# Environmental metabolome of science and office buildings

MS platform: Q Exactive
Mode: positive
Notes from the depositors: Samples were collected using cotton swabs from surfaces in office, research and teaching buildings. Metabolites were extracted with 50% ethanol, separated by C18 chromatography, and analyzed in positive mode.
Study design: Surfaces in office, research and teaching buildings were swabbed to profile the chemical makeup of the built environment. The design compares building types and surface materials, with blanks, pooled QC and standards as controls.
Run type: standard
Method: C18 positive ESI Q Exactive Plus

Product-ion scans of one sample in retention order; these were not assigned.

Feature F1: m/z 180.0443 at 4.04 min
161.060, 7
157.992, 10
147.044, 14
140.068, 36
139.980, 8
139.018, 11
135.081, 4
134.012, 6
119.049, 6
116.971, 6
116.002, 43
97.991, 38
56.965, 100

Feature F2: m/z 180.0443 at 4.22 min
161.060, 6
157.992, 8
147.044, 11
140.068, 36
139.982, 6
139.018, 13
134.012, 7
119.049, 5
116.973, 5
116.002, 46
97.991, 38
56.965, 100
55.018, 5

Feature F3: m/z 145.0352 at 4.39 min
145.035, 21
122.019, 100
121.966, 32
62.929, 4

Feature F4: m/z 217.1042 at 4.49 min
217.102, 100
215.085, 3
203.085, 26
202.077, 5
194.982, 1
176.972, 3

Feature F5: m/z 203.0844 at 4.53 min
203.085, 100
139.982, 2

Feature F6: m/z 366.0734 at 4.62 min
366.074, 100
322.123, 14
251.127, 16
233.166, 18
133.085, 15
109.970, 17
62.074, 14
59.050, 19

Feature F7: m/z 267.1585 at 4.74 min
267.157, 100
249.184, 11
249.148, 38
225.995, 11
209.117, 38
191.106, 23
189.127, 14
167.106, 20
133.086, 24
123.080, 14
121.101, 24
99.081, 10
99.044, 29
95.085, 23
93.070, 11
89.060, 48
81.070, 14
73.029, 45

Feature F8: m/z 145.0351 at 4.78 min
145.035, 24
122.019, 100
121.966, 36
99.044, 4
62.929, 5

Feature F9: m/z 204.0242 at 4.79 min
162.998, 12
149.023, 15
140.982, 5
139.982, 100
116.966, 6
60.045, 5

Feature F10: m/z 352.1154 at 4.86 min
352.115, 100
342.754, 4
334.105, 8
331.657, 3
312.150, 12
311.944, 4
302.165, 5
288.927, 7
284.153, 7
266.237, 3
245.870, 3
202.191, 4
161.894, 3
101.060, 8

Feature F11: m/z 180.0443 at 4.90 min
161.060, 6
157.993, 4
147.044, 10
140.068, 35
139.990, 5
139.018, 19
134.012, 8
116.972, 7
116.002, 49
97.991, 36
56.965, 100

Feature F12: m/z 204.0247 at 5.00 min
162.998, 11
149.023, 14
139.982, 100
138.986, 4
116.966, 5
69.034, 15
60.045, 4

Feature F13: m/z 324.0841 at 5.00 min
324.084, 100
282.219, 5
260.933, 5
204.030, 3
124.911, 4
119.853, 3
111.080, 3
107.085, 3
101.060, 4
97.065, 4
70.985, 5
58.940, 3

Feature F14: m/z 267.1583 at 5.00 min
267.157, 100
250.177, 29
249.148, 26
209.116, 39
191.107, 8
165.091, 9
149.096, 15
133.086, 20
125.060, 10
121.101, 17
99.044, 25
95.085, 22
90.977, 8
89.060, 38
81.070, 21
73.028, 34
71.049, 10
59.049, 35

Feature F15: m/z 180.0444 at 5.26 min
161.060, 6
147.044, 10
140.068, 39
139.989, 7
139.018, 21
134.012, 7
119.049, 5
116.972, 10
116.002, 50
97.991, 41
56.965, 100

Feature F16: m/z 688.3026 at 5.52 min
376.171, 12
375.168, 100
337.124, 9
336.120, 83
314.138, 20
286.107, 15
268.097, 32

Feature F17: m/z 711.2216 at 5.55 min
439.117, 14
416.101, 29
399.094, 11
398.091, 100
370.059, 7
334.096, 5
316.085, 12

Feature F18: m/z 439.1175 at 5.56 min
439.117, 16
417.104, 5
416.101, 31
399.094, 14
398.090, 100
370.059, 8
346.096, 4
334.096, 10
316.085, 25

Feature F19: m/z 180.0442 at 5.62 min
161.060, 8
147.044, 13
140.068, 7
139.988, 13
139.018, 19
134.012, 7
119.049, 5
116.972, 15
116.002, 42
97.991, 42
56.965, 100
55.018, 5

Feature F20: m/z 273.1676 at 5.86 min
273.167, 100
254.246, 5
249.957, 3
238.950, 4
233.076, 4
227.175, 6
119.086, 3
109.101, 4
107.085, 4
97.065, 3
95.085, 6
88.076, 3
83.086, 3
81.070, 3
71.086, 4
57.070, 4

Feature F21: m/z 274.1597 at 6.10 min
274.158, 100
233.080, 4
210.951, 3
194.932, 2
133.101, 2
97.065, 5
95.086, 3
83.086, 2
73.028, 3
69.070, 3
57.070, 2
52.042, 2

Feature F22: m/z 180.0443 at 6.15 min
161.059, 9
147.044, 17
140.068, 72
139.988, 32
139.112, 4
139.018, 26
134.012, 9
119.049, 5
116.972, 32
116.002, 46
113.963, 4
97.991, 42
74.096, 6
56.965, 100
55.018, 4

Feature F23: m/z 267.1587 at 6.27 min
267.157, 100
249.149, 56
231.137, 16
212.107, 20
209.116, 59
149.096, 15
133.086, 41
121.101, 19
109.101, 16
109.065, 17
99.044, 50
98.984, 38
95.085, 18
93.070, 16
89.060, 59
81.070, 21
73.028, 54
69.070, 34

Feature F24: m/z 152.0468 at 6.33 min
138.980, 5
133.975, 5
120.025, 5
115.964, 6
112.018, 27
111.020, 100
110.020, 7
100.014, 8
98.007, 6
97.009, 18
89.002, 9
88.023, 7
88.004, 28
87.004, 6
78.999, 4

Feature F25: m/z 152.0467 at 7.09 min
138.980, 5
133.974, 6
115.964, 9
112.018, 28
111.020, 100
100.014, 8
98.007, 5
97.010, 20
89.002, 11
88.004, 39
78.999, 4

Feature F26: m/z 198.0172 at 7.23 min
176.013, 4
156.991, 68
151.039, 7
133.975, 61
125.003, 7
115.964, 100
95.085, 5
91.054, 37
74.938, 6

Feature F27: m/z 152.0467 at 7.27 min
133.974, 4
115.964, 7
112.018, 27
111.020, 100
100.014, 7
97.009, 12
89.002, 9
88.004, 31

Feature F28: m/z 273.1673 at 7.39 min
273.167, 100
255.174, 5
254.247, 6
249.958, 3
231.174, 3
227.175, 5
143.069, 3
109.101, 4
101.060, 4
81.070, 3
62.060, 4
57.070, 3

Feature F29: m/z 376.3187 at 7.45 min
376.318, 86
336.120, 100
89.059, 4

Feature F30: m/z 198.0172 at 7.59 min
156.990, 61
151.039, 5
133.975, 59
115.964, 100
91.054, 32
74.937, 6
